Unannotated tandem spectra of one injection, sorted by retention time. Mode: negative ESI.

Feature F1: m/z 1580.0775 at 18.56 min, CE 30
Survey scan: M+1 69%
283.265 100
281.249 30
152.996 30
284.270 23
701.516 22
78.959 21
328.236 18
788.541 14
419.256 14
327.233 14
91.810 11
91.804 7
792.544 5
140.012 5
437.264 5
283.239 5
791.537 5
1058.614 4

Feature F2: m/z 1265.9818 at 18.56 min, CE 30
741.162 100
442.735 92
588.606 89
363.285 82
349.688 76
170.159 76

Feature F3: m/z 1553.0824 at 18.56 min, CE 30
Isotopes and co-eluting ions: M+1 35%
91.808 100
283.240 50
331.264 44
283.267 43
327.232 41
252.896 30
791.538 29
284.267 27
316.848 26
121.854 26
59.355 25
113.859 22
84.735 22

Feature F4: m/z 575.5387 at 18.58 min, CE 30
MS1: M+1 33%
529.533 100
266.249 56
240.232 7
394.816 7
223.208 7

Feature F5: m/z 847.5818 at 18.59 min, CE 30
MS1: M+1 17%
61.988 100
279.231 3
283.263 2
720.634 2

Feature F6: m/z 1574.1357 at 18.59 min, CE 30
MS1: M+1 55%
283.264 100
152.996 34
91.806 31
701.507 23
281.248 22
419.258 21
78.959 20
788.541 17
1119.235 6
314.290 5
1042.952 5
73.401 5
239.453 4
623.110 4
766.727 4
196.222 4
168.716 4
136.895 4

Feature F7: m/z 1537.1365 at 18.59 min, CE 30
329.249 100
750.537 22
871.135 21
882.669 20
458.734 20
1156.510 20
805.294 20
563.655 17
154.570 17
194.575 17
109.215 16
64.765 15
99.434 15
101.922 14
71.104 14
65.787 14

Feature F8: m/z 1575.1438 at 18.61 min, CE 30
283.266 100
327.233 44
790.538 34
152.996 20
78.959 16
281.248 15
140.012 11
91.811 10
284.269 9
480.307 8
196.038 7
419.254 7
91.804 5
701.511 4
789.540 2
150.253 2
283.413 2
232.317 2

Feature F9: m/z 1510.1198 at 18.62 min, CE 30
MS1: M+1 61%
279.233 100
724.527 16
91.807 14
724.739 5
1386.202 5
398.751 4
140.012 4
376.657 4
466.032 4
126.062 4
115.991 4
144.444 4
329.689 4
134.911 3
139.712 3
188.436 3
76.239 3
137.402 3

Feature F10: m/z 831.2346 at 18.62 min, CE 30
279.233 100
283.264 41
280.236 19
770.570 16
771.576 16
284.268 6
168.043 4
508.339 3
78.959 3
224.070 2

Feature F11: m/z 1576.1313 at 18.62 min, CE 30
283.266 100
327.233 65
790.539 49
283.244 15
140.012 14
480.310 11
196.038 11
78.959 9
91.808 8
59.013 5
284.267 4
229.196 4
791.535 4
152.995 3

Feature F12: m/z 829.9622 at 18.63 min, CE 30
279.233 100
770.571 38
283.264 33
508.341 5
168.043 3

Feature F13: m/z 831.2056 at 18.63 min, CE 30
279.233 100
283.264 37
280.236 25
770.571 15
771.574 9
284.268 9
168.043 4
78.959 3
224.069 2

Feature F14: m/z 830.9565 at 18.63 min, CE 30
279.233 100
283.264 36
770.570 19
771.576 8
280.236 7
168.043 4
224.070 3
78.959 3
284.268 3
508.341 2

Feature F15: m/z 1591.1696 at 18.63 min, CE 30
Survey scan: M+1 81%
281.249 100
279.233 94
91.806 45
255.235 23
282.251 21
283.262 19
280.238 18
771.569 17
1534.288 14
328.112 13
792.625 13
1572.362 13
120.148 13
702.125 12
104.294 12
422.465 12
201.518 12
789.177 12

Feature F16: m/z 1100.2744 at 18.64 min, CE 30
165.041 100
223.028 94
91.022 57
501.994 19
167.018 19
612.362 18
79.038 17
694.169 17
505.894 17
280.295 16
92.021 15
65.992 13

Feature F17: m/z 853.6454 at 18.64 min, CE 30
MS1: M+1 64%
303.233 100
283.264 72
794.569 32
168.043 22
78.959 20
793.630 14
259.243 11
508.340 4

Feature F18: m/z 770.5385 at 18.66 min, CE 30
279.233 100
283.264 39
168.043 4
78.959 3
508.345 2
224.070 2

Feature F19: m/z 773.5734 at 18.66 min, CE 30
279.231 100
280.236 68
281.243 53
329.247 49
327.233 48
355.269 35
755.091 34
746.017 34
89.086 32
66.955 26

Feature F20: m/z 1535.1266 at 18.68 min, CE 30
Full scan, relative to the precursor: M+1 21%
329.249 100
330.254 38
748.529 35
283.266 34
91.808 33
285.260 30
749.534 17
1077.113 14
847.524 12
292.080 11
234.173 11
95.112 10
435.063 10
179.469 9
78.959 9
77.603 9
132.632 9
303.233 9

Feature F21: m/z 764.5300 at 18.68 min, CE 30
255.234 100
303.234 76
329.251 60
281.251 26
389.012 22
445.303 22
764.524 21
78.959 20
275.324 20
670.870 20

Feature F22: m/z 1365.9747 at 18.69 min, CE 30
922.906 100
1354.840 95
633.179 92
649.072 73
185.876 72
199.781 68
58.042 64

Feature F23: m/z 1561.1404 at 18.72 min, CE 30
281.249 100
91.807 40
775.548 39
283.265 21
78.959 18
715.578 18
329.248 16
1531.131 13
346.891 12
1531.545 12
549.185 12
574.019 12
183.112 11
1271.393 11
71.036 11
279.233 11
374.504 10
76.478 10

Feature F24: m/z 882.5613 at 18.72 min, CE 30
96.970 100
307.264 41
78.959 33
96.960 32
331.261 17
822.592 16
283.264 15
329.248 13
330.252 10
857.797 9
643.002 9
498.753 8
233.218 7
88.019 6

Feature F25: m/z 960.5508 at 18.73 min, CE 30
174.956 100
146.961 58
175.025 9
229.175 6

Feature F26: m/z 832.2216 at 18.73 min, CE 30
279.233 100
280.236 70
283.264 37
284.267 31
771.574 29
281.239 11
772.575 8
168.043 5
78.959 5
509.345 4
279.264 2

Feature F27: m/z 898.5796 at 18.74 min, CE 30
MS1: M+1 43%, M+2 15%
112.986 100
279.233 3
283.265 2

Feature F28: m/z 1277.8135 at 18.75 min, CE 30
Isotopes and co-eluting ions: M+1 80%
87.009 100
330.271 68
74.025 63
306.082 62
925.400 57
480.919 54
906.909 50
342.987 47
84.965 40

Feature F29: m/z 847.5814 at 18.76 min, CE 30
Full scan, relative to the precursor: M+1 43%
61.988 100

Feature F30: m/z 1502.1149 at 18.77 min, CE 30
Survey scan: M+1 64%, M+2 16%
281.249 100
255.234 38
716.522 20
91.807 11
1314.492 4
196.037 4
467.259 4
789.777 3
322.965 3
466.307 3
773.095 3
325.878 3
298.805 3
162.298 3
77.344 3
348.172 3
95.819 3
69.608 2

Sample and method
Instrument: Thermo Q Exactive Orbitrap
Method: negative mode
Run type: pooled QC
Sample: chromatography: Reversed phase; Imtakt Cadenza CD-C18 (150 x 2.1mm, 3um); sample source: Heart; material: Heart; treatment: High Fat Diet
Data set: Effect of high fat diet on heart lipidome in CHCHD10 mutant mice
